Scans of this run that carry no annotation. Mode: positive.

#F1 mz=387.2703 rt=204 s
(105.908, 119) (107.040, 125) (170.981, 131) (178.112, 346) (178.990, 138) (205.124, 999) (206.125, 179) (270.781, 154) (290.082, 121) (316.144, 119)

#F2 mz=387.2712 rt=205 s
(93.053, 86) (112.031, 57) (178.114, 233) (183.142, 75) (196.130, 71) (205.125, 999) (206.130, 117) (207.131, 65) (234.926, 71) (271.121, 56)

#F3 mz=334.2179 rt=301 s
(105.021, 301) (106.026, 110) (111.032, 206) (149.051, 999) (150.055, 119) (158.997, 137) (171.007, 123) (175.020, 98) (187.142, 106) (236.987, 95)

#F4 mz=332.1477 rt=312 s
(78.029, 119) (104.034, 134) (105.022, 420) (105.058, 167) (115.026, 139) (134.956, 141) (136.102, 121) (149.051, 999) (185.049, 117) (231.036, 132)

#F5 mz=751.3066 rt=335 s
(253.177, 113) (300.845, 106) (322.909, 105) (323.799, 132) (352.884, 137) (409.179, 115) (434.694, 165) (437.191, 999) (438.196, 564) (467.255, 103)

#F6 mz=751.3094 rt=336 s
(106.147, 161) (106.949, 148) (127.066, 168) (369.173, 150) (378.803, 148) (437.190, 999) (438.200, 399) (439.204, 161) (611.058, 150) (652.482, 150)

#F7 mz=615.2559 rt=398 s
(101.895, 103) (115.103, 134) (158.180, 109) (335.120, 468) (336.122, 217) (337.102, 999) (338.106, 299) (347.153, 103) (357.157, 117) (372.174, 122)

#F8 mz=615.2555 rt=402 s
(164.916, 146) (188.103, 130) (211.035, 146) (259.885, 149) (315.889, 146) (335.129, 160) (337.102, 999) (338.106, 229) (371.156, 206) (372.154, 130)

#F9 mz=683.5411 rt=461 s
(145.048, 162) (158.874, 138) (164.924, 173) (223.092, 155) (308.769, 138) (333.196, 122) (353.265, 999) (354.264, 409) (371.216, 140) (373.283, 127)

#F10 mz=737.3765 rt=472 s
(249.866, 199) (359.868, 209) (360.832, 195) (361.849, 197) (362.824, 472) (364.822, 331) (365.777, 188) (367.780, 195) (679.420, 999) (680.415, 531)

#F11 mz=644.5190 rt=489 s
(97.085, 217) (262.247, 501) (263.258, 150) (280.261, 169) (281.278, 162) (405.220, 136) (500.484, 999) (501.488, 176) (518.491, 451) (519.499, 423)

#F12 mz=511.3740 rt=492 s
(112.031, 139) (147.112, 203) (174.122, 209) (175.102, 176) (202.117, 768) (203.112, 180) (239.149, 196) (248.124, 999) (266.136, 616) (267.135, 209)

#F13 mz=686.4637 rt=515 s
(149.049, 183) (180.053, 136) (219.168, 156) (279.118, 941) (280.120, 238) (335.182, 347) (415.168, 166) (445.181, 999) (446.187, 185) (447.192, 133)

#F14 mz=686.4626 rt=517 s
(131.063, 143) (149.051, 192) (150.052, 157) (219.169, 412) (279.118, 999) (335.179, 287) (445.184, 759) (446.184, 263) (447.183, 188) (557.311, 201)

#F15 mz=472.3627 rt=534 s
(125.055, 60) (144.142, 42) (152.870, 40) (153.046, 999) (154.049, 112) (171.055, 176) (178.116, 41) (197.083, 41) (283.182, 62) (299.196, 43)

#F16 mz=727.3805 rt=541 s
(196.859, 32) (337.103, 999) (338.104, 209) (339.106, 61) (349.953, 40) (351.956, 44) (352.919, 30) (354.912, 33) (357.891, 29) (413.264, 108)

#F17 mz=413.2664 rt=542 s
(121.052, 114) (139.061, 100) (170.995, 140) (189.007, 592) (203.132, 121) (225.991, 109) (226.104, 131) (301.137, 999) (301.233, 143) (413.265, 656)

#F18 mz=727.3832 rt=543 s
(82.947, 37) (235.753, 35) (337.103, 999) (337.171, 59) (338.104, 134) (339.104, 47) (352.911, 75) (355.870, 51) (413.263, 118) (414.271, 57)

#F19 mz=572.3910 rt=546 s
(92.045, 164) (177.112, 181) (202.118, 177) (248.121, 432) (249.122, 224) (266.136, 142) (400.239, 199) (460.266, 243) (513.371, 169) (572.390, 999)

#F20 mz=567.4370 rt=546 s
(174.124, 261) (175.100, 172) (202.116, 592) (221.112, 343) (230.114, 212) (248.123, 999) (249.131, 212) (266.134, 809) (451.386, 224) (564.601, 215)

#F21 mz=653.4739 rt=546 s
(195.070, 157) (246.143, 275) (258.811, 155) (266.133, 247) (274.136, 479) (292.152, 999) (310.160, 342) (311.170, 314) (353.179, 178) (423.309, 172)

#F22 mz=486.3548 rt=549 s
(97.020, 134) (104.038, 130) (109.088, 140) (198.856, 132) (262.100, 152) (312.932, 136) (374.228, 441) (375.231, 350) (426.205, 132) (486.357, 999)

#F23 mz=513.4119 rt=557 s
(141.101, 134) (228.030, 163) (279.094, 154) (300.797, 134) (310.146, 134) (313.175, 134) (372.159, 138) (418.997, 147) (511.550, 131) (513.412, 999)

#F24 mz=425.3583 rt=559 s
(90.967, 115) (118.868, 100) (122.012, 83) (126.051, 94) (152.001, 98) (225.134, 89) (228.102, 103) (354.960, 103) (408.456, 100) (425.359, 999)

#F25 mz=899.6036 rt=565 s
(189.995, 79) (201.105, 69) (205.121, 83) (219.169, 433) (220.168, 93) (231.123, 71) (438.205, 67) (681.455, 115) (897.765, 66) (899.602, 999)

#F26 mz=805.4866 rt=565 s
(149.049, 199) (163.104, 234) (415.173, 999) (416.177, 199) (471.235, 820) (472.244, 293) (527.298, 534) (563.229, 508) (581.236, 187) (619.291, 314)

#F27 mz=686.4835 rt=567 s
(177.085, 113) (233.077, 169) (251.085, 999) (252.089, 260) (253.106, 131) (269.096, 480) (308.147, 164) (325.162, 315) (326.171, 170) (336.203, 104)

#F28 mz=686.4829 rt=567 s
(187.070, 125) (205.079, 145) (215.064, 147) (233.074, 282) (234.080, 138) (251.087, 861) (252.090, 279) (269.096, 999) (270.101, 200) (325.161, 200)

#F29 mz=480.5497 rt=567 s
(84.031, 211) (125.019, 149) (142.906, 170) (183.053, 157) (195.076, 140) (228.264, 143) (338.021, 167) (430.921, 151) (441.291, 154) (480.552, 999)

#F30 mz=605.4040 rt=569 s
(177.102, 109) (191.019, 98) (191.970, 110) (205.080, 101) (220.829, 98) (225.070, 161) (226.083, 109) (493.268, 119) (545.390, 116) (605.402, 999)

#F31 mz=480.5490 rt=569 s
(96.077, 134) (139.099, 108) (152.060, 110) (184.881, 164) (255.123, 132) (337.101, 175) (387.214, 110) (403.382, 136) (443.316, 145) (480.550, 999)

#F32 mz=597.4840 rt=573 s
(151.061, 190) (161.055, 202) (179.058, 198) (207.060, 446) (225.069, 999) (262.100, 355) (264.120, 793) (281.141, 283) (455.316, 180) (595.452, 328)

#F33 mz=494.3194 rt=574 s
(173.150, 173) (303.811, 148) (309.098, 182) (365.167, 999) (366.169, 220) (421.232, 514) (422.233, 203) (477.287, 304) (481.286, 173) (492.545, 233)

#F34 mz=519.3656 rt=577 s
(110.056, 59) (181.045, 62) (182.041, 57) (224.008, 59) (275.697, 56) (296.112, 54) (407.236, 388) (408.243, 145) (415.210, 54) (519.366, 999)

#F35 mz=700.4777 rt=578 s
(246.144, 204) (256.121, 148) (256.812, 131) (302.137, 253) (320.145, 366) (323.142, 133) (425.250, 136) (457.319, 131) (640.448, 281) (700.471, 999)

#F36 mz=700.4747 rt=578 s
(168.105, 113) (196.857, 133) (211.087, 114) (275.138, 171) (292.145, 140) (320.145, 166) (528.324, 163) (589.354, 143) (640.454, 169) (700.476, 999)

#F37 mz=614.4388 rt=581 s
(168.009, 103) (177.104, 160) (197.066, 112) (237.109, 108) (283.287, 115) (390.202, 181) (441.307, 112) (467.805, 114) (502.316, 266) (614.436, 999)

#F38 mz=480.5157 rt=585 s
(109.088, 95) (153.077, 91) (196.163, 97) (228.224, 143) (256.256, 125) (258.283, 95) (318.045, 98) (337.107, 112) (433.021, 109) (480.517, 999)

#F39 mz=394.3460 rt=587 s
(107.955, 85) (119.068, 82) (134.088, 374) (150.093, 84) (184.880, 135) (213.112, 92) (291.961, 97) (322.254, 229) (323.257, 140) (394.345, 999)

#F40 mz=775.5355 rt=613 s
(147.007, 232) (254.820, 307) (256.822, 239) (308.077, 276) (374.735, 286) (428.696, 434) (432.691, 255) (490.653, 260) (606.572, 317) (775.532, 999)

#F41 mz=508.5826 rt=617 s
(99.099, 86) (242.274, 84) (254.812, 111) (255.291, 78) (256.295, 106) (312.121, 89) (374.163, 89) (492.550, 80) (506.568, 95) (508.581, 999)

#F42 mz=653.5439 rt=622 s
(137.052, 157) (167.034, 130) (179.061, 204) (207.061, 272) (225.072, 999) (226.071, 200) (243.079, 299) (264.117, 576) (337.096, 216) (337.197, 136)

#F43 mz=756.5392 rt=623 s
(254.819, 148) (430.691, 138) (432.693, 166) (436.690, 111) (488.652, 361) (490.654, 354) (492.651, 160) (546.616, 112) (584.394, 129) (756.538, 999)

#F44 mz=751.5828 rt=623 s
(320.147, 999) (321.152, 296) (374.730, 220) (428.700, 220) (430.699, 512) (432.694, 476) (434.692, 289) (485.693, 202) (486.658, 269) (488.651, 250)

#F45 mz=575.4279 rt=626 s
(185.886, 154) (190.887, 141) (196.855, 174) (198.855, 216) (207.178, 187) (351.172, 152) (463.302, 299) (464.303, 332) (537.392, 143) (575.428, 999)

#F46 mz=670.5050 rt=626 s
(87.028, 156) (164.911, 111) (171.080, 113) (304.238, 113) (446.251, 113) (467.269, 142) (496.591, 117) (558.383, 363) (559.370, 118) (670.507, 999)

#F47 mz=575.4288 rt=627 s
(91.046, 50) (103.999, 52) (123.051, 56) (182.050, 53) (242.875, 50) (313.031, 53) (351.177, 129) (463.303, 281) (464.302, 169) (575.430, 999)

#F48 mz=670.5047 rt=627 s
(198.854, 74) (204.135, 121) (205.133, 98) (250.137, 131) (283.257, 80) (334.128, 87) (349.112, 79) (446.258, 124) (558.377, 482) (670.500, 999)

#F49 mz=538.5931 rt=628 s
(96.069, 108) (240.221, 107) (256.262, 216) (281.293, 160) (282.273, 151) (282.310, 156) (283.313, 118) (299.306, 119) (520.583, 252) (538.593, 999)

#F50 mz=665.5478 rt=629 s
(174.119, 308) (204.133, 465) (205.136, 220) (248.125, 315) (266.135, 132) (276.120, 999) (277.122, 208) (294.129, 383) (311.298, 122) (558.379, 145)

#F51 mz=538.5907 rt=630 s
(184.206, 82) (256.261, 125) (282.274, 170) (282.308, 294) (284.288, 197) (286.307, 137) (287.307, 77) (520.582, 169) (521.581, 90) (538.591, 999)

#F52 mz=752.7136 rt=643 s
(256.815, 284) (374.734, 271) (376.731, 273) (428.694, 564) (430.699, 574) (432.694, 999) (434.689, 351) (486.657, 284) (488.658, 534) (490.657, 246)

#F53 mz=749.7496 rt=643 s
(254.817, 351) (256.818, 300) (372.734, 492) (374.737, 679) (376.728, 573) (428.702, 878) (429.734, 466) (430.696, 976) (432.691, 999) (483.696, 461)

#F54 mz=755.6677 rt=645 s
(256.818, 388) (372.740, 320) (428.700, 525) (430.694, 501) (432.692, 572) (434.693, 391) (486.658, 394) (488.654, 815) (490.655, 999) (546.609, 370)

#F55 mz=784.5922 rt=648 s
(147.006, 108) (207.098, 143) (235.094, 194) (256.812, 101) (279.083, 455) (297.094, 999) (298.097, 129) (353.157, 392) (434.691, 118) (486.668, 105)

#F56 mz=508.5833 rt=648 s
(97.091, 126) (111.103, 110) (132.073, 110) (139.075, 138) (152.117, 108) (209.111, 107) (331.146, 108) (342.079, 105) (506.338, 127) (508.581, 999)

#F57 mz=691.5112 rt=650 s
(137.050, 158) (169.127, 172) (177.107, 163) (190.939, 153) (192.072, 201) (254.815, 192) (399.201, 235) (465.250, 319) (689.495, 455) (691.511, 999)

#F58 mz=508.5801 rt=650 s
(90.969, 194) (107.955, 153) (133.078, 167) (237.211, 151) (279.074, 165) (307.119, 151) (325.143, 155) (386.952, 151) (464.507, 146) (508.580, 999)

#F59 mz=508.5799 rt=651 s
(112.107, 150) (163.065, 152) (181.070, 156) (230.136, 154) (276.994, 152) (282.318, 224) (303.079, 161) (307.121, 152) (505.331, 167) (508.578, 999)

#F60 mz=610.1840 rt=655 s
(221.077, 343) (239.087, 560) (266.997, 181) (285.006, 427) (299.063, 219) (344.973, 299) (355.069, 999) (356.068, 461) (357.061, 267) (418.998, 188)

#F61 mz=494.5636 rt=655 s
(134.995, 143) (138.897, 169) (191.062, 136) (209.068, 154) (233.022, 143) (321.083, 138) (335.198, 187) (363.182, 167) (365.143, 127) (494.565, 999)

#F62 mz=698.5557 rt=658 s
(163.065, 159) (181.042, 171) (207.059, 134) (209.074, 135) (211.087, 123) (235.057, 175) (253.066, 999) (254.071, 151) (309.127, 219) (327.140, 134)

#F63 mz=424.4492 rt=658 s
(90.967, 123) (101.048, 137) (102.088, 127) (172.164, 111) (177.115, 119) (198.859, 125) (205.148, 153) (249.160, 115) (262.916, 133) (424.452, 999)

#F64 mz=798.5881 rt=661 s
(114.886, 193) (133.081, 152) (140.891, 175) (165.082, 179) (167.991, 146) (170.044, 161) (233.018, 155) (256.816, 159) (606.565, 157) (798.582, 999)

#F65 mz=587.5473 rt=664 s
(82.932, 141) (99.063, 118) (158.956, 123) (197.072, 114) (233.021, 186) (279.186, 123) (289.933, 119) (459.339, 141) (550.604, 121) (587.555, 999)

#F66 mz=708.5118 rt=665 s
(495.265, 510) (496.269, 199) (551.327, 563) (552.331, 258) (553.345, 228) (607.389, 999) (608.391, 633) (663.453, 503) (664.456, 175) (665.463, 282)

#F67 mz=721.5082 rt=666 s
(434.685, 112) (460.232, 85) (495.266, 128) (551.326, 189) (607.393, 330) (608.399, 111) (663.454, 313) (664.459, 125) (684.111, 91) (685.439, 999)

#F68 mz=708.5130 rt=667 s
(439.202, 114) (495.264, 563) (496.273, 205) (551.328, 912) (552.333, 287) (607.390, 999) (608.393, 285) (609.398, 133) (663.458, 661) (664.455, 358)

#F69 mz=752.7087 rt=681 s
(254.822, 369) (256.815, 306) (370.736, 249) (374.731, 381) (428.698, 379) (430.698, 580) (432.694, 999) (486.655, 618) (488.655, 299) (490.652, 294)

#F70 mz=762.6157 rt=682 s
(196.854, 324) (256.817, 312) (430.698, 516) (432.692, 881) (434.688, 504) (492.652, 477) (546.612, 999) (548.612, 486) (550.607, 545) (606.565, 451)

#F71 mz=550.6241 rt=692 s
(80.947, 90) (90.963, 103) (134.996, 83) (140.893, 135) (196.856, 89) (205.077, 81) (254.820, 117) (263.154, 102) (499.357, 86) (550.625, 999)

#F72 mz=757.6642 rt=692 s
(254.821, 252) (256.814, 241) (372.732, 320) (428.697, 241) (434.690, 716) (488.656, 999) (490.651, 883) (543.645, 291) (546.611, 461) (548.616, 260)

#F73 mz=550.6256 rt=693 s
(104.976, 94) (138.897, 75) (198.856, 108) (237.100, 80) (251.036, 82) (258.813, 138) (262.964, 80) (284.294, 87) (339.088, 80) (550.627, 999)

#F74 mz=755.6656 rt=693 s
(254.816, 691) (430.694, 256) (432.691, 466) (434.688, 604) (485.689, 345) (486.666, 472) (488.650, 916) (490.651, 999) (544.612, 320) (546.611, 325)

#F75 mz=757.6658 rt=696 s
(256.818, 397) (374.737, 335) (432.693, 350) (434.691, 306) (486.657, 282) (488.654, 596) (490.654, 999) (544.612, 275) (546.609, 460) (548.617, 428)

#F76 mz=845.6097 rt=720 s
(256.814, 137) (279.089, 239) (280.082, 161) (298.096, 229) (434.679, 108) (486.651, 115) (490.655, 142) (785.586, 164) (843.650, 115) (845.609, 999)

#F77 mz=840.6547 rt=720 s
(207.098, 154) (208.100, 145) (235.092, 186) (256.828, 101) (279.084, 505) (297.095, 999) (298.098, 222) (410.228, 131) (428.700, 120) (430.692, 121)

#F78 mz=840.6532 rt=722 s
(235.093, 278) (254.818, 176) (256.819, 176) (279.083, 811) (280.081, 251) (297.095, 999) (298.094, 206) (336.145, 174) (409.215, 351) (428.701, 180)

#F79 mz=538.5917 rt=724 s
(184.028, 163) (254.817, 158) (281.287, 211) (282.275, 421) (282.313, 239) (283.275, 293) (520.575, 240) (521.583, 162) (536.615, 383) (538.589, 999)

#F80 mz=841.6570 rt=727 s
(198.855, 105) (217.084, 155) (256.810, 104) (279.084, 382) (297.092, 999) (298.097, 130) (336.132, 112) (430.694, 162) (432.687, 101) (651.485, 95)

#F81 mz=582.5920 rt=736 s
(147.004, 379) (198.854, 211) (217.044, 166) (260.810, 221) (281.288, 175) (282.275, 999) (299.303, 409) (310.308, 169) (314.972, 152) (579.492, 240)

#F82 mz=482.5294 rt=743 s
(142.933, 65) (157.078, 61) (238.753, 62) (242.282, 63) (249.149, 66) (254.280, 187) (258.277, 188) (291.154, 67) (464.518, 234) (482.530, 999)

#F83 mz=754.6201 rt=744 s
(181.044, 130) (209.075, 205) (235.053, 127) (253.066, 999) (254.071, 221) (254.816, 223) (271.077, 177) (432.696, 185) (488.658, 259) (490.652, 195)

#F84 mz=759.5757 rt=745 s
(253.066, 89) (254.073, 81) (372.733, 83) (374.738, 71) (430.701, 162) (488.657, 102) (490.657, 98) (548.609, 96) (647.452, 108) (759.576, 999)

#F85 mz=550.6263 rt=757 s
(90.965, 96) (115.061, 101) (162.997, 113) (196.860, 103) (233.026, 93) (234.883, 92) (254.048, 93) (257.111, 111) (314.781, 98) (550.630, 999)

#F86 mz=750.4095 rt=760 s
(254.819, 373) (372.741, 512) (374.736, 289) (376.731, 238) (430.698, 668) (486.655, 203) (510.561, 364) (709.385, 999) (710.385, 527) (711.386, 529)

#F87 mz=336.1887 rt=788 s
(107.050, 372) (124.077, 229) (172.079, 354) (213.104, 296) (230.134, 350) (254.137, 368) (255.124, 241) (296.146, 680) (319.165, 346) (336.188, 999)

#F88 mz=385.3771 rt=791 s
(118.083, 134) (163.086, 138) (254.095, 134) (288.132, 156) (319.003, 138) (324.321, 999) (324.379, 145) (325.329, 246) (326.165, 169) (368.181, 132)

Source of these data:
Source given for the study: Porites
Mass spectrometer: maXis
Method: maXis QTOF
Study: Coral Interface Metabolomics
MassIVE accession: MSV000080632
